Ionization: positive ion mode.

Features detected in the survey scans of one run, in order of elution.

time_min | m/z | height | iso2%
3.86 | 778.215 | 1.6e4 | -
3.86 | 778.614 | 1.5e4 | -
3.86 | 648.520 | 8.4e3 | -
3.86 | 754.515 | 4.1e3 | -
3.86 | 972.513 | 4.1e3 | -
3.86 | 972.760 | 3.6e3 | -
3.86 | 866.471 | 3.5e3 | -
3.87 | 648.852 | 2.1e4 | -
3.87 | 778.819 | 8.4e3 | -
3.87 | 218.151 | 7.6e3 | -
3.87 | 353.231 | 7.4e3 | -
3.87 | 778.019 | 6.5e3 | -
3.87 | 779.016 | 5.9e3 | -
3.87 | 907.146 | 5.1e3 | -
3.87 | 393.223 | 4.2e3 | -
3.87 | 906.480 | 4.2e3 | -
3.87 | 317.209 | 3.7e3 | -
3.87 | 649.179 | 9.5e3 | -
3.87 | 648.512 | 7.5e3 | -
3.87 | 400.270 | 4.7e3 | -
3.88 | 177.952 | 6.3e3 | -
3.88 | 448.342 | 5.0e3 | -
3.88 | 805.755 | 4.2e3 | -
3.88 | 219.899 | 3.6e3 | -
3.89 | 458.361 | 2.4e4 | -
3.89 | 400.277 | 3.9e3 | -
3.89 | 853.117 | 3.7e3 | -
3.90 | 478.328 | 5.1e3 | -
3.90 | 398.764 | 6.7e3 | -
3.91 | 255.945 | 1.5e4 | -
3.91 | 236.999 | 6.4e3 | -
3.91 | 810.603 | 3.7e3 | -
3.91 | 399.771 | 9.4e3 | -
3.91 | 428.526 | 8.0e3 | -
3.91 | 446.325 | 4.2e3 | -
3.92 | 446.209 | 2.5e4 | -
3.92 | 819.191 | 5.4e3 | -
3.92 | 699.135 | 5.4e3 | -
3.92 | 699.381 | 5.0e3 | -
3.93 | 908.482 | 6.0e3 | -
3.93 | 655.361 | 5.8e3 | -
3.93 | 818.946 | 5.5e3 | -
3.93 | 310.199 | 4.3e3 | -
3.93 | 908.991 | 1.3e4 | -
3.93 | 909.497 | 5.8e3 | -
3.93 | 655.554 | 4.8e3 | -
3.93 | 727.198 | 4.2e3 | -
3.93 | 680.030 | 4.0e3 | -
3.93 | 734.978 | 4.0e3 | -
3.93 | 727.396 | 3.9e3 | -
3.93 | 655.754 | 3.7e3 | -
3.94 | 908.743 | 1.1e4 | -
3.94 | 782.564 | 6.9e3 | -
3.94 | 679.855 | 4.3e3 | -
3.94 | 815.629 | 4.0e3 | -
3.95 | 760.584 | 2.5e4 | -
3.95 | 255.010 | 3.9e3 | -
3.96 | 810.593 | 3.9e3 | -
3.97 | 786.595 | 1.1e4 | -
3.97 | 784.582 | 7.1e3 | -
3.99 | 783.565 | 4.1e3 | -
4.00 | 787.603 | 5.4e3 | -
4.00 | 412.777 | 5.0e3 | -
4.00 | 273.951 | 4.1e3 | -
4.00 | 282.907 | 3.9e3 | -
4.01 | 317.130 | 5.6e3 | -
4.01 | 316.052 | 1.8e4 | -
4.01 | 188.918 | 1.6e4 | -
4.01 | 318.876 | 1.3e4 | -
4.01 | 319.192 | 9.1e3 | -
4.01 | 273.953 | 8.1e3 | -
4.01 | 259.987 | 4.4e3 | -
4.02 | 126.991 | 6.2e3 | -
4.03 | 786.597 | 1.2e4 | -
4.03 | 810.596 | 5.1e3 | -
4.03 | 218.974 | 4.5e3 | -
4.03 | 785.588 | 4.2e3 | -
4.03 | 412.774 | 3.9e3 | -
4.03 | 255.942 | 1.5e4 | -
4.04 | 414.336 | 2.0e4 | -
4.05 | 808.583 | 4.1e3 | -
4.05 | 512.198 | 5.3e3 | -
4.07 | 229.139 | 3.5e3 | -
4.09 | 255.945 | 1.3e4 | -
4.10 | 427.265 | 8.6e3 | -
4.11 | 237.002 | 6.2e3 | -
4.13 | 296.116 | 1.1e4 | -
4.13 | 299.109 | 9.3e3 | -
4.13 | 165.046 | 7.2e3 | -
4.14 | 255.942 | 1.2e4 | -
4.15 | 236.999 | 6.5e3 | -
4.15 | 219.899 | 3.8e3 | -
4.17 | 375.238 | 6.9e3 | -
4.17 | 126.989 | 5.4e3 | -
4.18 | 368.238 | 4.3e3 | -
4.18 | 218.974 | 3.7e3 | -
4.19 | 213.145 | 1.5e4 | -
4.21 | 237.002 | 6.1e3 | -
4.21 | 357.139 | 5.3e3 | -
4.21 | 471.182 | 1.5e4 | -
4.22 | 261.110 | 8.9e3 | -
4.22 | 226.178 | 5.1e3 | -
4.23 | 229.139 | 3.7e3 | -
4.24 | 255.942 | 1.3e4 | -
4.24 | 758.568 | 4.4e3 | -
4.24 | 307.180 | 4.3e3 | -
4.24 | 272.936 | 8.8e3 | -
4.25 | 356.075 | 4.3e3 | -
4.26 | 414.334 | 4.0e3 | -
4.27 | 290.074 | 1.2e4 | -
4.27 | 292.073 | 5.2e3 | -
4.27 | 456.120 | 4.4e3 | -
4.28 | 217.578 | 2.1e4 | -
4.28 | 439.129 | 2.0e4 | -
4.28 | 206.070 | 1.5e4 | -
4.28 | 197.064 | 1.1e4 | -
4.28 | 377.156 | 8.4e3 | -
4.28 | 319.151 | 5.5e3 | -
4.28 | 188.127 | 5.1e3 | -
4.28 | 202.216 | 1.0e4 | -
4.28 | 226.582 | 6.2e3 | -
4.30 | 177.951 | 5.6e3 | -
4.30 | 282.907 | 4.1e3 | -
4.31 | 353.231 | 5.0e3 | -
4.31 | 262.110 | 8.4e3 | -
4.31 | 353.226 | 4.9e3 | -
4.31 | 245.135 | 3.5e3 | -
4.32 | 369.194 | 4.0e3 | -
4.34 | 255.942 | 1.3e4 | -
4.34 | 262.236 | 1.5e4 | -
4.35 | 199.184 | 1.1e4 | -
4.35 | 237.002 | 6.0e3 | -
4.36 | 278.027 | 3.6e3 | -
4.36 | 400.355 | 3.9e3 | -
4.37 | 236.999 | 6.5e3 | -
4.37 | 627.530 | 3.7e3 | -
4.37 | 82.014 | 8.0e3 | -
4.37 | 177.952 | 5.7e3 | -
4.38 | 257.975 | 4.4e3 | -
4.38 | 218.974 | 4.1e3 | -
4.38 | 226.215 | 4.0e3 | -
4.39 | 229.139 | 4.5e3 | -
4.39 | 245.135 | 5.6e3 | -
4.39 | 163.075 | 4.3e3 | -
4.40 | 758.565 | 4.7e3 | -
4.41 | 219.896 | 4.0e3 | -
4.41 | 165.047 | 6.6e3 | -
4.41 | 216.098 | 6.0e3 | -
4.41 | 177.955 | 5.8e3 | -
4.43 | 210.183 | 4.4e3 | -
4.43 | 282.903 | 4.0e3 | -
4.43 | 210.187 | 5.4e3 | -
4.45 | 416.352 | 8.1e3 | -
4.45 | 256.954 | 3.9e3 | -
4.45 | 255.945 | 1.4e4 | -
4.45 | 56.966 | 4.1e3 | -
4.47 | 218.974 | 4.4e3 | -
4.48 | 167.549 | 5.0e3 | -
4.50 | 627.535 | 4.2e3 | -
4.50 | 257.979 | 3.8e3 | -
4.51 | 239.966 | 1.0e4 | -
4.51 | 192.137 | 4.3e3 | -
4.51 | 241.977 | 2.5e4 | -
4.51 | 188.918 | 1.6e4 | -
4.51 | 316.054 | 1.4e4 | -
4.51 | 318.876 | 1.3e4 | -
4.51 | 231.907 | 1.1e4 | -
4.51 | 77.037 | 5.7e3 | -
4.52 | 126.102 | 5.6e3 | -
4.52 | 90.526 | 5.1e3 | -
4.53 | 290.945 | 4.9e3 | -
4.54 | 218.148 | 7.0e3 | -
4.54 | 181.122 | 4.9e3 | -
4.55 | 256.954 | 4.0e3 | -
4.56 | 557.217 | 6.4e3 | -
4.56 | 219.899 | 4.4e3 | -
4.56 | 287.097 | 3.6e3 | -
4.57 | 218.151 | 6.8e3 | -
4.58 | 255.942 | 1.5e4 | -
4.58 | 282.903 | 4.1e3 | -
4.58 | 627.528 | 3.7e3 | -
4.58 | 167.547 | 4.2e3 | -
4.58 | 255.010 | 3.7e3 | -
4.59 | 399.774 | 4.3e3 | -
4.59 | 287.173 | 8.3e3 | -
4.60 | 287.170 | 8.5e3 | -
4.60 | 758.569 | 4.4e3 | -
4.60 | 218.148 | 6.9e3 | -
4.60 | 786.599 | 4.7e3 | -
4.60 | 257.975 | 4.1e3 | -
4.62 | 367.136 | 7.9e3 | -
4.62 | 367.131 | 7.9e3 | -
4.63 | 165.045 | 7.8e3 | -
4.64 | 229.142 | 3.9e3 | -
4.64 | 250.177 | 1.4e4 | -
4.64 | 255.013 | 3.8e3 | -
4.64 | 229.139 | 3.7e3 | -
4.67 | 301.073 | 5.9e3 | -
4.67 | 627.532 | 4.3e3 | -
4.67 | 218.151 | 6.8e3 | -
4.67 | 362.192 | 3.6e3 | -
4.68 | 261.107 | 4.3e3 | -
4.68 | 218.974 | 3.9e3 | -
4.69 | 255.945 | 1.4e4 | -
4.69 | 261.110 | 4.6e3 | -
4.70 | 271.188 | 1.2e4 | -
4.70 | 219.899 | 4.2e3 | -
4.70 | 218.148 | 6.5e3 | -
4.71 | 247.176 | 4.6e3 | -
4.71 | 282.903 | 4.0e3 | -
4.71 | 255.942 | 1.4e4 | -
4.73 | 260.169 | 5.8e3 | -
4.73 | 292.153 | 2.3e4 | -
4.73 | 104.007 | 4.2e3 | -
4.74 | 147.035 | 5.7e3 | -
4.74 | 255.010 | 3.7e3 | -
4.75 | 156.041 | 1.1e4 | -
4.75 | 236.999 | 6.9e3 | -
4.75 | 256.954 | 4.0e3 | -
4.76 | 167.549 | 5.3e3 | -
4.77 | 359.291 | 5.2e3 | -
4.78 | 229.139 | 4.3e3 | -
4.78 | 206.190 | 4.0e3 | -
4.78 | 261.110 | 4.1e3 | -
4.79 | 260.166 | 8.3e3 | -
4.81 | 282.907 | 4.3e3 | -
4.82 | 760.583 | 9.8e3 | -
4.82 | 126.991 | 6.3e3 | -
4.83 | 353.157 | 3.7e3 | -
4.84 | 158.961 | 1.2e4 | -
4.85 | 627.541 | 4.0e3 | -
4.86 | 309.129 | 7.7e3 | -
4.87 | 255.157 | 4.7e3 | -
4.88 | 255.942 | 1.4e4 | -
4.88 | 758.564 | 4.2e3 | -
4.89 | 274.442 | 2.1e4 | -
4.89 | 237.002 | 6.1e3 | -
4.89 | 350.136 | 4.1e3 | -
4.89 | 257.979 | 3.8e3 | -
4.90 | 171.141 | 4.0e3 | -
4.92 | 231.250 | 4.9e3 | -
4.92 | 627.530 | 4.1e3 | -
4.92 | 318.299 | 3.8e3 | -
4.92 | 239.966 | 1.1e4 | -
4.94 | 236.999 | 6.1e3 | -
4.94 | 126.993 | 6.0e3 | -
4.94 | 257.975 | 4.1e3 | -
4.94 | 627.536 | 3.7e3 | -
4.94 | 290.941 | 3.7e3 | -
4.95 | 219.896 | 4.1e3 | -
4.95 | 256.958 | 4.2e3 | -
4.96 | 344.219 | 9.0e3 | -
4.97 | 288.287 | 6.4e3 | -
4.98 | 385.305 | 6.2e3 | -
4.98 | 282.907 | 4.4e3 | -
5.01 | 605.550 | 3.7e3 | -
5.01 | 188.917 | 1.4e4 | -
5.01 | 101.950 | 1.4e4 | -
5.01 | 316.052 | 1.4e4 | -
5.01 | 318.875 | 1.3e4 | -
5.01 | 316.927 | 8.1e3 | -
5.01 | 77.037 | 5.3e3 | -
5.01 | 280.103 | 5.0e3 | -
5.02 | 151.035 | 7.3e3 | -
5.02 | 255.945 | 1.6e4 | -
5.02 | 254.246 | 5.3e3 | -
5.02 | 282.903 | 4.2e3 | -
5.02 | 260.235 | 3.9e3 | -
5.03 | 254.249 | 4.8e3 | -
5.03 | 627.530 | 4.3e3 | -
5.04 | 236.999 | 6.4e3 | -
5.05 | 200.236 | 1.2e4 | -
5.07 | 399.770 | 4.6e3 | -
5.07 | 219.899 | 4.0e3 | -
5.07 | 257.979 | 3.6e3 | -
5.08 | 288.287 | 1.8e4 | -
5.08 | 288.291 | 1.9e4 | -
5.09 | 208.943 | 8.1e3 | -
5.09 | 286.144 | 1.0e4 | -
5.09 | 308.124 | 4.4e3 | -
5.10 | 282.907 | 4.7e3 | -
5.10 | 215.158 | 1.9e4 | -
5.10 | 535.201 | 8.1e3 | 105
5.11 | 491.227 | 1.4e4 | 54
5.11 | 318.104 | 8.8e3 | -
5.11 | 535.211 | 7.5e3 | -
5.11 | 236.999 | 6.3e3 | -
5.12 | 126.994 | 7.1e3 | -
5.12 | 165.045 | 6.6e3 | -
5.14 | 254.246 | 1.6e4 | -
5.14 | 214.251 | 9.3e3 | -
5.14 | 231.907 | 8.2e3 | -
5.16 | 282.903 | 4.4e3 | -
5.16 | 251.000 | 3.6e3 | -
5.16 | 348.989 | 8.4e3 | -
5.16 | 350.986 | 7.7e3 | -
5.16 | 177.953 | 5.5e3 | -
5.16 | 327.010 | 4.1e3 | -
5.16 | 329.006 | 3.9e3 | -
5.16 | 257.975 | 3.7e3 | -
5.17 | 167.549 | 4.4e3 | -
5.19 | 272.933 | 1.0e4 | -
5.19 | 256.299 | 8.1e3 | -
5.19 | 419.241 | 4.1e3 | -
5.21 | 290.945 | 4.5e3 | -
5.21 | 126.991 | 6.6e3 | -
5.21 | 225.911 | 3.9e3 | -
5.22 | 282.907 | 4.9e3 | -
5.22 | 344.279 | 4.7e3 | -
5.22 | 603.534 | 3.6e3 | -
5.23 | 272.936 | 9.9e3 | -
5.23 | 627.534 | 5.1e3 | -
5.23 | 219.899 | 4.3e3 | -
5.24 | 218.974 | 3.9e3 | -
5.25 | 236.999 | 6.3e3 | -
5.26 | 256.954 | 4.3e3 | -
5.27 | 272.933 | 1.0e4 | -
5.27 | 238.216 | 6.6e3 | -
5.28 | 218.151 | 7.3e3 | -
5.29 | 272.936 | 9.0e3 | -
5.29 | 232.927 | 7.5e3 | -
5.29 | 603.532 | 3.6e3 | -
5.29 | 177.950 | 4.5e3 | -
5.29 | 282.907 | 3.9e3 | -
5.30 | 231.907 | 7.5e3 | -
5.30 | 125.085 | 3.8e3 | -
5.31 | 298.276 | 7.8e3 | -
5.31 | 225.911 | 4.5e3 | -
5.31 | 320.256 | 4.3e3 | -
5.32 | 174.128 | 9.4e3 | -
5.33 | 324.235 | 7.8e3 | -
5.33 | 369.312 | 5.1e3 | -
5.33 | 209.190 | 3.7e3 | -
5.34 | 301.130 | 7.3e3 | -
5.34 | 239.158 | 5.5e3 | -
5.35 | 168.031 | 8.0e3 | -
5.35 | 232.930 | 7.1e3 | -
5.35 | 239.161 | 6.3e3 | -
5.36 | 786.592 | 4.5e3 | -
5.38 | 256.958 | 4.3e3 | -
5.38 | 758.567 | 4.2e3 | -
5.39 | 761.577 | 4.1e3 | -
5.40 | 627.532 | 5.4e3 | -
5.41 | 437.194 | 2.5e4 | -
5.41 | 453.168 | 8.7e3 | 11
5.41 | 415.210 | 8.0e3 | -
5.41 | 218.151 | 6.3e3 | -
5.41 | 514.314 | 3.6e3 | -
5.42 | 268.264 | 1.1e4 | -
5.43 | 215.093 | 5.9e3 | -
5.44 | 346.197 | 2.0e4 | -
5.44 | 272.933 | 9.2e3 | -
5.44 | 230.119 | 4.4e3 | -
5.45 | 255.942 | 1.2e4 | -
5.45 | 159.076 | 8.4e3 | -
5.45 | 325.139 | 7.3e3 | -
5.45 | 307.127 | 6.0e3 | -
5.45 | 177.952 | 4.6e3 | -
5.45 | 521.215 | 3.9e3 | -
5.45 | 282.903 | 4.2e3 | -
5.46 | 217.104 | 3.5e3 | -
5.47 | 301.130 | 7.8e3 | -
5.47 | 168.029 | 7.0e3 | -
5.47 | 395.329 | 4.8e3 | -
5.48 | 370.295 | 4.2e3 | -
5.49 | 337.234 | 5.8e3 | -
5.49 | 627.531 | 5.2e3 | -
5.49 | 293.208 | 7.8e3 | -
5.49 | 257.979 | 3.6e3 | -
5.50 | 177.955 | 4.1e3 | -
5.50 | 255.942 | 1.2e4 | -
5.51 | 457.228 | 6.3e3 | -
5.51 | 241.977 | 2.1e4 | -
5.51 | 188.918 | 1.5e4 | -
5.51 | 318.875 | 1.1e4 | -
5.51 | 231.908 | 1.1e4 | -
5.51 | 316.048 | 7.5e3 | -
5.51 | 192.939 | 5.7e3 | -
5.51 | 100.110 | 4.7e3 | -
5.51 | 361.865 | 3.7e3 | -
5.51 | 259.987 | 3.5e3 | -
5.52 | 539.207 | 1.2e4 | -
5.52 | 272.936 | 1.1e4 | -
5.52 | 169.046 | 3.6e3 | -
5.52 | 603.533 | 3.9e3 | -
5.53 | 318.299 | 1.3e4 | -
5.53 | 258.281 | 4.4e3 | -
5.53 | 531.264 | 6.7e3 | -
5.54 | 459.378 | 7.8e3 | -
5.54 | 82.016 | 6.5e3 | -
5.54 | 282.903 | 4.4e3 | -
5.54 | 125.087 | 3.5e3 | -
5.54 | 272.200 | 8.9e3 | -
5.55 | 369.348 | 4.9e3 | -
5.55 | 256.954 | 4.3e3 | -
5.56 | 703.570 | 3.5e3 | -
5.57 | 761.584 | 4.7e3 | -
5.58 | 455.386 | 1.1e4 | -
5.58 | 399.771 | 4.7e3 | -
5.58 | 455.381 | 1.0e4 | -
